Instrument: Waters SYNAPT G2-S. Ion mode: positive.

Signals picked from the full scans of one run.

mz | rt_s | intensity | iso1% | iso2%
707.4521 | 24 | 1.8e3 | - | -
637.3891 | 24 | 1.7e3 | - | -
615.4196 | 24 | 1.7e3 | - | -
332.1912 | 24 | 1.7e3 | - | -
226.1792 | 24 | 1.7e3 | - | -
678.4759 | 24 | 1.6e3 | - | -
471.3386 | 24 | 1.6e3 | - | -
540.4590 | 24 | 1.6e3 | - | -
247.2416 | 24 | 1.6e3 | - | -
95.0856 | 24 | 1.5e3 | - | -
360.3620 | 24 | 1.4e3 | - | -
441.3200 | 24 | 1.4e3 | - | -
353.2654 | 24 | 1.4e3 | - | -
402.3560 | 24 | 1.3e3 | - | -
415.3555 | 24 | 1.2e3 | - | -
159.1165 | 24 | 1.2e3 | - | -
625.4628 | 25 | 2.4e4 | 44 | 13
669.4888 | 25 | 2.0e4 | 47 | 17
713.5148 | 25 | 1.6e4 | 54 | 19
701.4069 | 25 | 1.2e4 | 47 | -
607.3888 | 25 | 7.1e3 | - | -
801.5671 | 25 | 7.1e3 | 64 | -
685.4640 | 25 | 5.1e3 | 48 | -
641.4391 | 25 | 4.1e3 | 41 | -
845.5941 | 25 | 3.8e3 | 81 | -
271.2622 | 25 | 3.6e3 | - | -
533.3633 | 25 | 2.4e3 | - | -
413.3760 | 25 | 2.2e3 | - | -
265.2520 | 25 | 1.9e3 | - | -
142.0976 | 25 | 1.9e3 | - | -
185.1393 | 25 | 1.9e3 | - | -
266.1719 | 25 | 1.6e3 | - | -
131.9298 | 25 | 1.6e3 | - | -
268.2629 | 25 | 1.6e3 | - | -
681.4146 | 25 | 1.3e3 | - | -
163.1479 | 25 | 1.2e3 | - | -
663.4512 | 26 | 2.9e4 | 48 | 22
685.4340 | 26 | 8.8e3 | 55 | 16
551.3272 | 26 | 2.7e3 | 47 | -
495.2642 | 26 | 2.1e3 | - | -
371.7158 | 27 | 2.0e3 | - | -
647.4578 | 27 | 2.0e3 | - | -
955.5658 | 27 | 1.5e3 | - | -
392.1561 | 28 | 1.5e3 | - | -
406.1708 | 28 | 1.4e3 | - | -
637.4784 | 28 | 1.1e3 | - | -
171.1229 | 28 | 8.3e2 | - | -
427.3056 | 29 | 7.9e2 | - | -
653.4563 | 31 | 5.5e2 | - | -
553.3670 | 32 | 7.6e2 | - | -
309.2036 | 32 | 7.2e2 | - | -
608.3928 | 33 | 8.1e2 | - | -
151.0116 | 33 | 7.4e2 | - | -
522.5957 | 33 | 5.9e2 | - | -
475.1549 | 33 | 5.1e2 | - | -
201.0459 | 33 | 5.0e2 | - | -
615.5007 | 34 | 7.2e2 | - | -
186.0082 | 34 | 5.1e2 | - | -
215.0348 | 34 | 4.5e2 | - | -
172.8615 | 34 | 4.1e2 | - | -
297.2152 | 35 | 7.5e2 | - | -
295.1974 | 35 | 6.9e2 | - | -
564.3593 | 36 | 6.2e2 | - | -
270.2794 | 36 | 5.5e2 | - | -
476.1664 | 36 | 4.8e2 | - | -
845.6995 | 36 | 3.9e2 | - | -
150.0266 | 37 | 7.1e2 | - | -
538.4898 | 37 | 5.6e2 | - | -
302.0802 | 37 | 3.9e2 | - | -
191.9167 | 37 | 3.7e2 | - | -
241.9521 | 38 | 6.2e2 | - | -
207.9850 | 38 | 5.0e2 | - | -
231.0666 | 38 | 4.9e2 | - | -
115.0540 | 38 | 3.9e2 | - | -
241.8836 | 40 | 7.9e2 | - | -
193.1278 | 40 | 7.6e2 | - | -
125.9863 | 40 | 5.5e2 | - | -
565.5182 | 40 | 4.9e2 | - | -
188.9176 | 40 | 4.2e2 | - | -
231.1347 | 41 | 5.9e2 | - | -
245.1508 | 41 | 5.7e2 | - | -
224.1501 | 41 | 5.4e2 | - | -
132.0555 | 41 | 4.8e2 | - | -
89.0712 | 41 | 4.0e2 | - | -
177.0761 | 42 | 5.1e2 | - | -
171.0996 | 42 | 4.9e2 | - | -
580.5378 | 42 | 4.2e2 | - | -
130.0976 | 43 | 6.7e2 | - | -
192.0384 | 43 | 5.9e2 | - | -
182.1290 | 43 | 4.3e2 | - | -
246.1698 | 43 | 4.0e2 | - | -
208.1554 | 44 | 1.5e3 | - | -
220.1182 | 44 | 7.4e2 | - | -
194.9540 | 44 | 5.0e2 | - | -
123.0767 | 44 | 4.9e2 | - | -
719.5230 | 44 | 4.9e2 | - | -
136.0622 | 44 | 4.6e2 | - | -
157.0449 | 44 | 4.4e2 | - | -
503.1468 | 44 | 4.4e2 | - | -
307.8587 | 44 | 3.6e2 | - | -
229.1198 | 46 | 6.8e2 | - | -
817.6657 | 46 | 5.5e2 | - | -
190.1084 | 47 | 1.9e3 | - | -
327.2000 | 47 | 6.7e2 | - | -
162.0773 | 47 | 5.3e2 | - | -
96.9377 | 47 | 5.0e2 | - | -
240.8841 | 48 | 6.1e2 | - | -
141.9354 | 48 | 5.2e2 | - | -
824.3158 | 48 | 5.1e2 | - | -
236.9388 | 48 | 5.0e2 | - | -
108.0807 | 48 | 4.5e2 | - | -
234.1339 | 50 | 5.2e2 | - | -
332.3313 | 50 | 4.7e2 | - | -
490.2113 | 50 | 3.5e2 | - | -
119.0603 | 51 | 6.6e2 | - | -
169.0877 | 51 | 5.6e2 | - | -
81.0702 | 51 | 4.3e2 | - | -
666.5975 | 51 | 4.2e2 | - | -
236.1501 | 52 | 4.5e2 | - | -
